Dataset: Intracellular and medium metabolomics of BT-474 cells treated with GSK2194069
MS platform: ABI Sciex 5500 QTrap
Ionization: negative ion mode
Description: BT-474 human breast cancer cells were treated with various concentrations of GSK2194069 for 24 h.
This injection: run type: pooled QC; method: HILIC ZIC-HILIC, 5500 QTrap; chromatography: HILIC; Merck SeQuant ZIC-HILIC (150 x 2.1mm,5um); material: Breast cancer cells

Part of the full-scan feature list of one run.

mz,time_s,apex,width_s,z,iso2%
269.249,48,3.0e3,4,-,-
253.217,54,2.2e3,7,-,-
255.230,81,4.6e4,16,-,-
93.035,84,4.1e4,7,-,-
195.045,84,1.4e4,8,-,-
253.217,85,4.5e3,16,-,-
227.202,88,1.3e4,10,-,-
93.035,104,3.7e6,6,-,-
195.045,105,2.2e6,6,-,-
269.249,105,9.2e3,7,-,-
253.217,116,2.2e3,5,-,-
93.035,145,2.0e5,14,-,-
88.052,159,4.4e5,7,-,-
73.030,161,1.1e5,9,-,-
78.960,186,1.6e2,23,-,-
87.009,188,6.5e2,6,-,-
78.960,201,2.3e2,8,-,-
59.014,209,7.6e5,76,-,-
147.045,228,1.5e6,13,-,-
44.998,247,9.8e5,119,-,-
78.960,258,3.1e2,5,-,-
78.960,271,3.7e2,5,-,-
408.011,272,1.2e2,6,-,-
78.960,283,3.7e2,5,-,-
78.960,288,4.1e2,5,-,-
120.012,302,3.1e4,20,-,-
78.960,306,2.5e2,5,-,-
78.960,317,5.9e2,6,-,-
120.012,334,4.2e4,7,-,-
78.960,336,2.5e2,17,-,-
99.009,345,2.2e3,10,-,-
79.957,347,2.2e3,6,-,-
78.960,353,5.1e2,6,-,-
102.056,359,4.8e3,8,-,-
78.960,363,3.1e2,4,-,-
87.009,364,4.0e3,39,-,-
78.960,364,7.2e2,6,-,-
120.012,368,3.3e4,18,-,-
88.040,371,2.1e4,4,-,-
88.040,379,9.3e4,4,-,-
